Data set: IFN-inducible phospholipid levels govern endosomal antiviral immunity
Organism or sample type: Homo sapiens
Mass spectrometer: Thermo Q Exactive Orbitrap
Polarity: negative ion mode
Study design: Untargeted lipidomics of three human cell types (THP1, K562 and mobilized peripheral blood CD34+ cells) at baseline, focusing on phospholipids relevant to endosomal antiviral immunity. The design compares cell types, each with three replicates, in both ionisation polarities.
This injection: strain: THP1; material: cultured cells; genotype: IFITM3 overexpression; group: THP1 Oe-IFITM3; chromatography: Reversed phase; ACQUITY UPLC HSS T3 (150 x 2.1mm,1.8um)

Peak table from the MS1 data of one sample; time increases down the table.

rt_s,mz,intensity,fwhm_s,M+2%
492,223.0289,4.4e4,3,-
492,428.3399,2.2e4,7,-
492,414.3243,1.2e4,7,-
492,224.0284,6.5e3,3,-
492,489.1926,4.3e3,18,-
492,239.0605,2.2e4,3,-
492,383.1449,5.6e3,57,-
492,158.0900,4.6e3,18,-
493,543.3439,9.1e3,7,-
493,608.3574,6.9e3,4,-
493,430.3919,4.9e3,5,-
493,594.3421,4.6e3,3,-
494,466.3317,2.5e4,5,-
494,325.1684,7.2e3,12,-
494,641.4297,6.6e3,6,-
494,232.9662,5.0e3,10,-
494,167.0711,4.5e3,25,-
495,425.1828,4.9e3,27,-
495,494.1217,4.5e3,11,-
495,181.0869,4.4e3,3,-
495,283.2739,4.3e3,15,-
495,471.3347,1.0e4,5,-
496,180.8786,6.2e3,49,-
496,155.0822,5.4e3,7,-
496,408.1923,5.3e3,50,-
496,243.1609,4.5e3,16,-
496,387.2772,9.5e3,4,-
496,554.3488,6.6e3,4,-
496,449.3293,6.2e3,9,-
496,568.3646,5.7e3,4,-
496,209.1186,5.3e3,47,-
497,296.2244,4.9e3,9,-
497,448.1396,4.8e3,7,-
497,818.5952,4.4e3,18,-
498,337.2069,5.0e3,9,-
499,255.2477,6.2e3,35,-
499,383.3184,1.3e4,4,-
499,881.2428,1.0e4,4,-
499,325.1687,6.8e3,7,-
499,285.2084,4.7e3,17,-
500,487.2879,7.5e3,4,-
500,228.1693,4.5e3,53,-
500,339.3282,4.4e3,7,-
500,332.6771,1.5e4,17,-
500,586.2771,4.8e3,4,-
500,599.2521,4.6e3,8,-
501,518.2888,1.8e4,4,-
501,521.2632,1.6e4,4,-
501,504.2733,1.4e4,5,-
501,649.3927,1.2e4,3,-
501,667.3596,6.4e3,18,-
501,373.0120,5.7e3,58,-
501,210.0668,5.0e3,17,-
501,445.3559,4.4e3,23,-
501,494.2441,6.5e3,4,-
501,238.9695,4.8e3,8,-
502,162.9341,5.5e3,83,-
502,255.2230,4.7e3,3,-
502,665.3584,4.6e4,19,-
502,403.1968,4.9e3,17,-
502,242.1848,4.7e3,35,-
503,614.4064,1.1e4,5,-
503,203.9301,1.1e4,141,-
503,687.3396,7.2e3,14,-
503,255.0888,5.0e3,5,-
503,580.2140,4.8e3,15,-
503,600.3905,1.2e4,5,-
503,355.2869,1.0e4,5,-
503,380.1613,6.1e3,26,-
503,507.1495,5.3e3,22,-
503,150.0555,5.0e3,5,-
504,332.1755,4.0e4,20,-
504,473.3081,2.2e4,3,-
504,666.3617,2.0e4,20,-
504,361.2377,1.2e4,4,-
504,364.2123,9.8e3,4,-
504,611.5101,7.2e3,3,-
505,150.0667,1.4e4,3,-
505,347.2219,1.1e4,5,-
505,237.1868,4.4e3,18,-
505,438.3014,4.8e4,5,-
505,627.4141,1.3e4,5,-
505,405.2243,1.3e4,4,-
505,566.3853,1.2e4,6,-
505,309.2065,1.0e4,5,-
505,387.2768,7.9e3,3,-
505,573.4944,6.4e3,4,-
505,291.2343,6.3e3,4,-
505,192.1030,5.1e3,49,-
505,352.9794,4.6e3,25,-
505,186.1216,4.3e3,6,-
506,329.2501,9.8e4,4,-
506,341.1439,1.7e4,5,-
506,552.3698,1.4e4,7,-
506,323.2220,1.1e4,6,-
506,413.2926,1.0e4,3,-
506,529.3154,5.9e3,3,-
506,461.1604,5.6e3,28,-
506,237.1503,5.3e3,69,-
507,466.2949,1.3e4,4,-
507,437.1095,6.1e3,8,-
507,522.3245,4.8e3,5,-
507,638.1821,4.7e3,8,-
507,211.0636,4.6e3,14,-
507,299.2029,4.5e3,12,-
507,270.9761,7.1e3,106,-
507,301.2185,6.7e3,9,-
507,195.1392,4.8e3,36,-
507,1480.9886,4.4e3,6,-
508,211.1091,6.0e3,43,-
509,564.3469,9.1e3,3,-
509,183.1138,6.7e3,19,-
509,150.0668,2.2e4,7,-
509,655.4245,1.2e4,4,-
509,419.3034,9.8e3,4,-
509,482.2997,8.1e3,4,-
509,420.3230,6.3e3,6,-
509,163.0874,5.7e3,23,-
509,299.1605,5.2e3,20,-
509,209.1298,5.1e3,6,-
509,243.1609,4.8e3,15,-
509,465.3087,4.7e3,4,-
509,257.2132,4.6e3,17,-
509,157.0506,4.6e3,8,-
509,192.1144,4.5e3,11,-
509,236.1413,4.4e3,3,-
509,394.2899,4.4e3,11,-
510,266.1525,5.3e3,51,-
510,306.1362,5.1e3,5,-
510,527.2919,4.3e3,14,-
510,512.3383,1.3e4,4,-
510,166.0871,9.2e3,11,-
510,489.1925,5.7e3,41,-
510,461.0999,5.2e3,18,-
510,355.1599,4.8e3,9,-
511,695.3151,3.9e4,3,-
511,681.2996,2.8e4,3,-
511,471.3348,1.9e4,10,-
512,462.3012,3.2e4,7,-
512,241.0730,1.1e4,4,-
512,699.4206,8.1e3,3,-
512,222.1253,5.2e3,6,-
512,255.1612,5.1e3,27,-
512,397.1611,4.5e3,12,-
513,150.0667,1.9e4,3,-
513,154.0869,1.2e4,9,-
513,255.1361,6.3e3,23,-
513,269.1519,5.6e3,25,-
513,255.2231,5.3e3,9,-
513,216.1245,4.5e3,18,-
513,207.1142,4.3e3,7,-
514,403.2660,2.9e4,5,-
514,296.2608,4.6e3,29,-
514,425.1826,4.9e3,5,-
514,288.9488,4.4e3,9,-
514,323.2222,4.3e3,9,-
515,413.2926,9.8e3,4,-
515,399.2770,6.3e3,2,-
515,337.2379,4.7e3,9,-
515,214.1534,4.3e3,33,-
516,833.6142,5.9e3,45,-
517,405.2698,7.9e4,3,-
517,449.3294,1.4e4,4,-
517,568.3645,1.1e4,6,-
517,339.1841,1.0e4,21,-
517,504.2779,7.0e3,6,-
517,566.3847,5.6e3,5,-
517,464.3164,5.0e3,4,-
517,307.0790,4.3e3,9,-
517,174.0018,1.3e4,167,-
517,582.3803,1.1e4,7,-
517,205.9623,8.6e3,91,-
517,569.3707,7.2e3,16,-
517,255.2476,6.5e3,17,-
517,152.0348,5.8e3,53,-
517,295.2655,5.6e3,80,-
518,694.4330,1.7e4,5,-
518,561.3823,1.5e4,4,-
518,222.9520,5.0e3,52,-
518,708.4492,1.3e4,5,-
518,211.9196,5.0e3,81,-
518,162.9395,4.7e3,54,-
519,679.3737,1.0e4,18,-
519,692.4536,5.5e3,7,-
519,410.2488,4.5e3,17,-
520,305.2501,1.4e4,3,-
520,182.9886,4.5e3,69,-
520,347.2221,7.2e3,3,-
520,553.1790,6.6e3,36,-
520,361.2377,5.3e3,4,-
520,517.3148,5.1e3,4,-
520,804.5794,4.7e3,30,-
520,289.9468,4.6e3,16,-
520,204.1145,4.4e3,17,-
521,305.0245,6.0e3,50,-
521,364.2124,4.9e3,4,-
521,166.0983,4.6e3,6,-
521,461.1604,4.3e3,4,-
522,301.2187,4.3e4,6,-
522,171.9576,4.5e3,15,-
